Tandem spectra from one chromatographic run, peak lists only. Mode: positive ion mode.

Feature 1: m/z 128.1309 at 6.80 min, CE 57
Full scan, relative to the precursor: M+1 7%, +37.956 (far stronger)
128.1309 / 1.000 | 109.0919 / 0.191 | 109.0701 / 0.081 | 108.0858 / 0.246 | 99.0743 / 0.047 | 96.0856 / 0.054 | 57.0640 / 0.057 | 56.0576 / 0.043

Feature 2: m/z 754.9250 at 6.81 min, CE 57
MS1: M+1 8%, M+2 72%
452.9684 / 0.044 | 381.9065 / 0.222 | 379.9088 / 0.274 | 377.9097 / 0.065 | 328.9044 / 0.131 | 326.9072 / 0.167 | 324.9089 / 0.076 | 273.9054 / 0.044 | 222.1916 / 0.046 | 218.9025 / 0.069 | 129.9227 / 0.151 | 114.8931 / 0.396 | 112.8957 / 1.000

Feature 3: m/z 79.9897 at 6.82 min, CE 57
75.4344 / 1.000 | 70.9345 / 0.894 | 68.4095 / 0.939

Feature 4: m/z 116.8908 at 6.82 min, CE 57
116.8907 / 1.000 | 93.5840 / 0.459 | 87.0611 / 0.430 | 82.9350 / 0.372 | 54.7263 / 0.485

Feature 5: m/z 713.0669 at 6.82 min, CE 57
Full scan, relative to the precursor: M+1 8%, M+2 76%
342.0446 / 0.043 | 340.0471 / 0.324 | 338.0921 / 0.044 | 338.0487 / 0.394 | 336.0527 / 0.118 | 289.0400 / 0.076 | 287.0437 / 0.559 | 285.0466 / 1.000 | 283.0496 / 0.407 | 181.0379 / 0.051 | 179.0399 / 0.206 | 177.0444 / 0.196 | 90.0609 / 0.041 | 88.0639 / 0.110 | 71.0371 / 0.082

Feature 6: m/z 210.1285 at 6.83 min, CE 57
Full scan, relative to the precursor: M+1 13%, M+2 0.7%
210.1289 / 0.057 | 193.1017 / 0.441 | 192.0956 / 1.000 | 191.0893 / 0.291 | 173.0792 / 0.041 | 164.1232 / 0.071 | 163.1168 / 0.081 | 151.0912 / 0.289 | 150.0850 / 0.591 | 149.1123 / 0.053 | 149.0788 / 0.182 | 148.1057 / 0.139 | 147.0985 / 0.107 | 146.0914 / 0.061 | 136.1061 / 0.041 | 123.0968 / 0.117 | 122.0902 / 0.277 | 121.0833 / 0.129 | 120.0764 / 0.048 | 119.0793 / 0.074 | 118.0732 / 0.056 | 95.0792 / 0.109 | 94.0732 / 0.083

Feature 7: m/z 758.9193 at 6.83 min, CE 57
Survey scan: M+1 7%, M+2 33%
385.8994 / 0.082 | 383.9023 / 0.213 | 381.9063 / 0.268 | 379.9087 / 0.108 | 330.9022 / 0.079 | 328.9023 / 0.173 | 326.9025 / 0.085 | 289.9120 / 0.056 | 222.8970 / 0.110 | 218.9022 / 0.071 | 200.9149 / 0.066 | 131.9195 / 0.121 | 129.9220 / 0.224 | 116.8906 / 0.147 | 114.8931 / 0.946 | 112.8955 / 1.000 | 102.0145 / 0.056 | 87.0029 / 0.056 | 66.8878 / 0.049

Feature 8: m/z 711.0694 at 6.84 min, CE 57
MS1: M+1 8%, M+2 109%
436.4187 / 0.068 | 340.0463 / 0.154 | 338.0487 / 0.386 | 336.0545 / 0.292 | 287.0439 / 0.217 | 285.0464 / 1.000 | 283.0495 / 0.747 | 230.0464 / 0.087 | 179.0408 / 0.117 | 177.0445 / 0.227 | 88.0638 / 0.220 | 71.0371 / 0.121

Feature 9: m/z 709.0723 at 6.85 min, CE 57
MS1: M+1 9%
362.4222 / 0.118 | 338.0490 / 0.307 | 336.0522 / 0.377 | 285.0472 / 0.625 | 283.0500 / 1.000 | 177.0436 / 0.165 | 86.0640 / 0.129

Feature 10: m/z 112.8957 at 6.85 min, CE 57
112.8958 / 1.000 | 98.1074 / 0.042 | 84.7560 / 0.040 | 76.2780 / 0.038 | 75.8023 / 0.042

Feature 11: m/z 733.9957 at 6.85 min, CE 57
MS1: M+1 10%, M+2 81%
522.7328 / 0.045 | 362.9734 / 0.179 | 360.9764 / 0.930 | 358.9793 / 1.000 | 356.9814 / 0.219 | 339.1212 / 0.046 | 307.9736 / 0.479 | 305.9763 / 0.787 | 303.9799 / 0.273 | 250.9755 / 0.049 | 199.9691 / 0.202 | 197.9737 / 0.147 | 112.8957 / 0.120 | 110.9902 / 0.209 | 108.9930 / 0.588 | 93.9636 / 0.288 | 91.9663 / 0.806 | 56.9739 / 0.046 | 55.9899 / 0.165

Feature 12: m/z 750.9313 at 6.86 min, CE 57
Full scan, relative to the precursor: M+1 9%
379.9086 / 0.208 | 377.9115 / 0.236 | 326.9052 / 0.077 | 324.9083 / 0.131 | 218.9022 / 0.080 | 129.9222 / 0.187 | 114.8928 / 0.102 | 112.8957 / 1.000

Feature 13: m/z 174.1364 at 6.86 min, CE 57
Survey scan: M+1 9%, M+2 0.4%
174.1367 / 0.066 | 128.1309 / 1.000 | 127.1247 / 0.151 | 109.0919 / 0.147 | 108.0856 / 0.142

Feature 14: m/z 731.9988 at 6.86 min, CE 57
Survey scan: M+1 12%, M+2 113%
576.6063 / 0.050 | 365.0058 / 0.046 | 360.9753 / 0.367 | 358.9788 / 1.000 | 356.9826 / 0.479 | 307.9723 / 0.154 | 305.9764 / 0.616 | 303.9781 / 0.385 | 250.9746 / 0.048 | 218.9022 / 0.050 | 199.9697 / 0.102 | 197.9724 / 0.150 | 112.8954 / 0.061 | 110.9900 / 0.130 | 108.9929 / 0.546 | 93.9634 / 0.151 | 91.9664 / 0.763 | 55.9900 / 0.223

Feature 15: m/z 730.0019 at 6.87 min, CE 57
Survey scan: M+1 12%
358.9790 / 0.896 | 356.9822 / 1.000 | 305.9749 / 0.373 | 303.9788 / 0.668 | 197.9733 / 0.208 | 156.9037 / 0.066 | 108.9930 / 0.556 | 91.9663 / 0.730 | 55.9899 / 0.199

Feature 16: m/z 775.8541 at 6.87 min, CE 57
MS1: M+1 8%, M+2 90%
560.6094 / 0.063 | 488.0107 / 0.072 | 404.8332 / 0.153 | 402.8350 / 0.381 | 400.9441 / 0.067 | 400.8393 / 0.393 | 398.8408 / 0.125 | 349.8290 / 0.117 | 347.8329 / 0.188 | 345.8379 / 0.074 | 243.8269 / 0.093 | 241.8280 / 0.255 | 239.8315 / 0.220 | 190.8223 / 0.082 | 188.8257 / 0.845 | 186.8282 / 1.000 | 143.0601 / 0.062 | 114.8930 / 0.417 | 112.8957 / 0.940

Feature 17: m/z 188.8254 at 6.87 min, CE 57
184.3209 / 0.065 | 172.7025 / 0.089 | 150.5862 / 0.102 | 114.8932 / 1.000 | 112.8957 / 0.828

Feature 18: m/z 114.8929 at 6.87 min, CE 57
114.8930 / 1.000 | 109.2292 / 0.033 | 101.8321 / 0.032

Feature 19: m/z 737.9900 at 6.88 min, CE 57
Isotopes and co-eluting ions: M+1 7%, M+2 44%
499.7253 / 0.091 | 364.9714 / 0.265 | 362.9723 / 0.750 | 360.9762 / 1.000 | 358.9789 / 0.316 | 309.9700 / 0.275 | 307.9737 / 0.667 | 305.9763 / 0.409 | 201.9682 / 0.100 | 199.9707 / 0.162 | 112.8957 / 0.112 | 110.9904 / 0.342 | 108.9930 / 0.375 | 93.9638 / 0.340 | 91.9665 / 0.535 | 67.0588 / 0.091 | 55.9900 / 0.117

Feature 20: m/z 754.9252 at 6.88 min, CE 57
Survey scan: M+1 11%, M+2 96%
381.9052 / 0.176 | 379.9084 / 0.217 | 377.9100 / 0.048 | 328.9015 / 0.081 | 326.9053 / 0.150 | 324.9083 / 0.045 | 220.8989 / 0.058 | 131.9195 / 0.057 | 130.9061 / 0.044 | 129.9221 / 0.161 | 114.8931 / 0.447 | 112.8957 / 1.000

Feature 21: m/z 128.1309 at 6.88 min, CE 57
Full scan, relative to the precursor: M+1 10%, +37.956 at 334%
128.1310 / 1.000 | 109.0922 / 0.181 | 109.0703 / 0.034 | 108.0854 / 0.213 | 99.0746 / 0.049 | 97.0920 / 0.052 | 57.0637 / 0.033

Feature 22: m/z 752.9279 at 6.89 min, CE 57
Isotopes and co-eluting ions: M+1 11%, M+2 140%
381.9054 / 0.196 | 379.9090 / 0.411 | 377.9106 / 0.229 | 328.9022 / 0.072 | 326.9059 / 0.260 | 324.9079 / 0.174 | 273.9018 / 0.045 | 220.9003 / 0.048 | 218.9020 / 0.059 | 129.9224 / 0.156 | 114.8931 / 0.241 | 112.8957 / 1.000

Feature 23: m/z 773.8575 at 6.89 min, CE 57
402.8340 / 0.282 | 400.8371 / 0.700 | 398.8412 / 0.346 | 349.8347 / 0.079 | 347.8328 / 0.294 | 345.8388 / 0.250 | 343.9402 / 0.059 | 243.7682 / 0.063 | 241.8284 / 0.225 | 239.8308 / 0.320 | 188.8259 / 0.498 | 186.8278 / 1.000 | 114.8928 / 0.217 | 112.8957 / 0.884 | 104.9220 / 0.054 | 102.9993 / 0.054 | 81.0370 / 0.055 | 79.0278 / 0.054

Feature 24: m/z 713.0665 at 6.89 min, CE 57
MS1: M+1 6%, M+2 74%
340.0477 / 0.392 | 339.2013 / 0.103 | 338.0504 / 0.385 | 336.0555 / 0.135 | 287.0432 / 0.561 | 285.0467 / 1.000 | 283.0497 / 0.376 | 179.0397 / 0.168 | 177.0441 / 0.247 | 104.9233 / 0.132 | 88.0637 / 0.228

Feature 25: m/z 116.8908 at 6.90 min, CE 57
116.8913 / 1.000 | 101.9988 / 0.196 | 74.0826 / 0.198 | 65.9124 / 0.197

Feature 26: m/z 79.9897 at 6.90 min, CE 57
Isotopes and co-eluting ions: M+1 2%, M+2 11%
67.6802 / 1.000

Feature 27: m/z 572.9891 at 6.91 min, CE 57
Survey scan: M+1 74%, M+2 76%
289.0795 / 0.817 | 251.8911 / 0.788 | 135.3652 / 1.000 | 64.4570 / 0.669

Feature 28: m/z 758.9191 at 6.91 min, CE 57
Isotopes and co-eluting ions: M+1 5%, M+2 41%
638.0022 / 0.063 | 385.8971 / 0.068 | 383.9023 / 0.203 | 381.9059 / 0.212 | 379.9114 / 0.099 | 328.9039 / 0.145 | 228.2561 / 0.058 | 131.9196 / 0.121 | 129.9223 / 0.133 | 116.8914 / 0.097 | 114.8931 / 0.761 | 112.8957 / 1.000 | 106.8454 / 0.048 | 96.0216 / 0.045

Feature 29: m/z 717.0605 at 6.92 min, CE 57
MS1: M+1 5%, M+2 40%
643.3515 / 0.092 | 486.6558 / 0.105 | 439.1058 / 0.086 | 370.9053 / 0.090 | 344.0415 / 0.111 | 342.0444 / 0.353 | 340.0456 / 0.651 | 338.0490 / 0.240 | 289.0408 / 0.601 | 287.0440 / 1.000 | 285.0467 / 0.604 | 283.0497 / 0.100 | 216.7981 / 0.144 | 179.0411 / 0.244 | 177.0440 / 0.129 | 88.0637 / 0.104 | 71.0370 / 0.127 | 53.0699 / 0.085

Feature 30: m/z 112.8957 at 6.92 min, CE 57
112.8956 / 1.000 | 82.7738 / 0.104 | 76.4716 / 0.099 | 68.8528 / 0.091 | 67.1948 / 0.092 | 55.7180 / 0.095

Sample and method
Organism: Homo sapiens
MS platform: Thermo Q Exactive HF hybrid Orbitrap
Run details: time: 4 days; strain: A549; material: A549 cells; treatment: mock infection (DMEM only); genotype: Human
Title: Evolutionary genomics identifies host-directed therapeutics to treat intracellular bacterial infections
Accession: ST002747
